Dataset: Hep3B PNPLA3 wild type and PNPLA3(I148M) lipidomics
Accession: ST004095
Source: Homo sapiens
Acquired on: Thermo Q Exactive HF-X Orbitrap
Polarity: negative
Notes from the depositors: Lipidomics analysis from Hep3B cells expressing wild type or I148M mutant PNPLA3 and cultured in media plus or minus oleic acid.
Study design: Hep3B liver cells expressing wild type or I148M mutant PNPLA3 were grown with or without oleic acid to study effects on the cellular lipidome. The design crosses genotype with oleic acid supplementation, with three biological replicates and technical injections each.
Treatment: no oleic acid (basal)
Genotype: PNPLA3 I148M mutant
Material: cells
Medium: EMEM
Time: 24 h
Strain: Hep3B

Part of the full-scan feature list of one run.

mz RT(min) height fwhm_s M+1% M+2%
241.9960 17.10 1.1e5 112 - -
367.9066 17.10 5.7e4 9 - -
953.6939 17.10 5.5e4 15 65 -
214.4035 17.11 1.2e5 11 - -
771.6395 17.11 1.0e5 7 35 40
778.6103 17.11 8.8e4 5 58 -
983.7320 17.11 8.4e4 13 - -
778.6550 17.11 7.8e4 4 - -
1411.9026 17.11 7.8e4 7 89 -
727.6008 17.11 5.0e4 8 - -
302.8318 17.11 5.0e4 6 - -
230.9859 17.11 4.2e4 18 - -
269.2122 17.11 3.6e4 21 - -
582.8806 17.13 6.3e4 16 - -
728.5416 17.13 3.7e4 5 - -
846.6816 17.14 3.2e5 6 31 12
1009.7474 17.14 7.7e4 12 75 -
868.6051 17.14 7.3e4 9 - -
229.9055 17.14 5.2e4 27 - -
244.9005 17.16 8.1e4 27 - -
736.5841 17.16 7.2e4 9 - -
1224.8190 17.16 5.4e4 5 86 -
984.7363 17.16 4.7e4 14 - -
674.4837 17.16 3.5e4 10 - -
843.5931 17.17 1.6e5 43 - -
763.6038 17.19 8.4e4 7 - -
721.5866 17.19 3.8e4 44 - -
736.6127 17.23 1.9e5 5 41 -
696.6072 17.23 7.3e4 5 63 41
723.6254 17.23 5.6e4 7 37 -
668.6203 17.25 2.2e5 6 47 -
764.6092 17.25 3.5e4 9 - -
781.6075 17.26 8.0e4 56 - -
720.5898 17.26 4.1e4 15 - -
584.5330 17.26 3.6e4 34 - -
888.6705 17.28 2.3e5 28 - -
1131.6409 17.28 1.0e5 17 66 -
986.6070 17.28 7.2e4 5 - -
658.4778 17.28 4.2e4 23 - -
918.6184 17.30 2.1e5 6 50 19
872.6384 17.30 1.5e5 21 69 -
915.6893 17.30 1.2e5 16 41 -
1199.6283 17.30 6.9e4 17 62 -
540.5084 17.30 3.6e4 14 - -
373.0500 17.30 3.5e4 24 - -
820.6460 17.31 8.7e4 19 75 -
973.6707 17.31 6.1e4 16 91 -
695.6391 17.31 6.1e4 7 - -
659.4554 17.31 4.2e4 6 - -
1041.6599 17.31 4.1e4 9 - -
243.1600 17.31 3.7e4 118 - -
876.6460 17.33 2.7e5 6 56 16
989.6502 17.33 1.2e5 14 67 -
849.6617 17.33 1.1e5 15 - -
897.6793 17.33 9.5e4 19 - -
778.6378 17.33 7.1e4 13 - -
485.4197 17.33 4.7e4 18 - -
1267.6147 17.33 4.5e4 6 - -
870.7047 17.33 3.9e4 4 - -
1008.8968 17.33 3.5e4 10 - -
1063.6537 17.34 1.9e5 17 57 -
914.6862 17.34 1.8e5 20 - -
889.6740 17.34 1.4e5 21 66 30
1029.8681 17.34 1.3e5 7 - -
1001.8418 17.34 1.1e5 7 75 73
1125.8489 17.34 1.1e5 7 85 47
943.6527 17.34 7.7e4 14 69 -
685.5058 17.34 7.3e4 56 - -
1674.3809 17.34 5.4e4 12 105 59
985.6365 17.34 5.3e4 12 - -
860.1507 17.34 5.2e4 6 - -
541.4828 17.34 5.1e4 9 - -
946.7317 17.34 4.6e4 7 - -
249.0311 17.34 4.1e4 17 - -
1126.6260 17.34 4.1e4 4 - -
472.0822 17.34 4.0e4 14 - -
757.6468 17.34 3.8e4 37 - -
1109.6456 17.34 3.6e4 8 - -
991.9019 17.36 1.7e5 6 69 26
1059.8901 17.36 1.7e5 6 79 22
1193.6104 17.36 4.4e4 16 101 -
712.6465 17.37 2.0e5 4 41 -
780.6342 17.37 1.8e5 6 49 -
1057.6367 17.37 7.1e4 16 79 -
710.6498 17.37 6.8e4 12 - -
211.0971 17.37 4.4e4 57 - -
531.4085 17.37 4.4e4 23 - -
852.3928 17.37 4.1e4 10 - -
867.0828 17.37 4.0e4 14 - -
964.7017 17.37 4.0e4 19 - -
271.2280 17.37 3.7e4 23 - -
1208.8256 17.38 2.4e5 6 76 25
248.9725 17.38 1.9e5 32 - -
741.5683 17.38 4.7e4 20 - -
1079.6290 17.38 3.6e4 13 - -
986.7572 17.38 3.4e4 5 - -
896.6761 17.40 1.4e5 20 - -
510.4971 17.40 1.1e5 82 - -
732.6130 17.40 1.0e5 4 53 -
911.7055 17.40 5.9e4 14 54 -
1125.6228 17.40 5.8e4 15 - -
1011.6399 17.40 4.7e4 17 - -
945.7278 17.40 4.6e4 17 - -
664.6252 17.41 1.7e5 6 54 -
876.6845 17.41 5.2e4 13 - -
777.5488 17.41 4.1e4 49 - -
387.1024 17.41 3.9e4 18 - -
486.0028 17.41 3.8e4 65 - -
594.5908 17.41 3.6e4 7 - -
697.6102 17.43 2.4e5 7 41 21
917.6507 17.43 5.7e4 11 - -
567.5361 17.43 5.1e4 81 - -
816.6086 17.43 4.0e4 25 - -
1065.6597 17.43 4.0e4 18 - -
329.2332 17.43 3.9e4 37 - -
766.6570 17.43 3.5e4 5 - -
634.6142 17.44 2.0e5 8 44 -
794.5972 17.44 1.4e5 7 71 35
668.6204 17.44 9.3e4 5 53 -
744.5975 17.44 4.3e4 43 - -
736.6128 17.44 3.7e4 6 - -
229.9370 17.44 3.4e4 13 - -
710.6272 17.46 1.2e5 5 52 -
778.6155 17.46 1.1e5 4 61 -
714.5410 17.48 3.6e4 19 - -
1378.1077 17.49 1.7e5 6 102 42
862.6542 17.49 7.3e4 25 52 -
1327.1124 17.49 5.1e4 5 - -
1300.0907 17.49 4.1e4 5 110 -
1358.1386 17.49 3.5e4 5 - -
662.6094 17.50 8.1e4 5 44 -
1290.1515 17.50 5.8e4 6 98 -
764.6040 17.54 6.6e4 6 - -
870.7039 17.55 2.2e5 8 62 14
938.6883 17.55 7.8e4 17 - -
678.6409 17.58 2.4e5 5 47 12
867.6685 17.59 6.6e4 31 - -
1046.7724 17.61 3.7e4 5 69 -
774.6226 17.62 3.1e5 5 59 14
939.6901 17.62 5.0e4 21 - -
696.6075 17.64 5.3e4 5 - -
852.6492 17.65 2.0e5 6 62 -
814.6349 17.65 7.1e4 8 79 -
1017.8369 17.65 3.9e4 24 - -
249.0317 17.65 3.6e4 27 - -
784.6227 17.67 1.2e5 7 58 -
866.6647 17.67 1.1e5 28 - -
710.6221 17.68 1.0e5 5 - -
737.6416 17.68 6.5e4 5 69 -
834.6290 17.68 6.0e4 7 83 -
901.7180 17.68 5.5e4 5 - -
900.7157 17.68 5.4e4 5 - -
711.6256 17.70 8.1e4 7 68 -
674.6463 17.70 3.8e4 5 - -
652.6252 17.72 3.1e5 5 49 11
720.6134 17.72 2.0e5 5 48 -
248.8862 17.72 3.6e4 26 - -
763.6304 17.73 1.6e5 6 31 -
1085.7784 17.73 7.6e4 9 74 30
642.5961 17.73 3.9e4 4 - -
218.8775 17.75 6.9e4 102 - -
1044.8565 17.75 3.7e4 21 - -
682.6363 17.76 1.7e5 6 43 -
750.6241 17.76 1.5e5 6 47 -
985.7481 17.76 1.4e5 10 55 -
864.6509 17.76 5.1e4 7 67 -
719.5864 17.78 9.9e4 150 - -
1011.7642 17.81 3.2e5 9 59 24
786.6389 17.81 6.3e4 8 52 -
1141.8434 17.81 4.0e4 20 - -
1037.7794 17.83 1.8e5 8 63 -
840.6212 17.83 3.6e4 19 - -
987.7547 17.83 3.5e4 8 - -
210.9158 17.87 4.1e4 6 - -
452.9227 17.89 1.6e5 35 - -
1335.2446 17.89 1.4e5 3 56 -
1344.2705 17.89 1.4e5 3 - -
204.9399 17.89 1.4e5 166 - -
1334.2424 17.89 1.0e5 5 - -
689.3328 17.89 9.3e4 5 - -
700.0010 17.89 9.2e4 4 - -
588.8977 17.89 8.0e4 33 - -
203.9405 17.89 7.6e4 8 - -
582.8810 17.89 7.3e4 6 - -
206.9420 17.89 6.4e4 66 - -
302.8294 17.89 6.0e4 6 - -
728.5574 17.89 5.8e4 5 - -
879.6665 17.89 5.3e4 6 - -
656.8854 17.89 4.9e4 23 - -
275.0764 17.89 4.8e4 23 - -
674.4846 17.89 4.0e4 12 - -
265.1480 17.89 4.0e4 19 - -
523.5095 17.90 2.1e5 115 54 -
780.6728 17.90 1.6e5 5 68 -
214.4056 17.90 1.3e5 8 - -
234.9292 17.90 9.9e4 222 - -
792.6181 17.90 6.5e4 6 - -
795.6356 17.90 5.4e4 8 - -
854.6649 17.90 4.5e4 11 - -
332.9218 17.90 4.3e4 35 - -
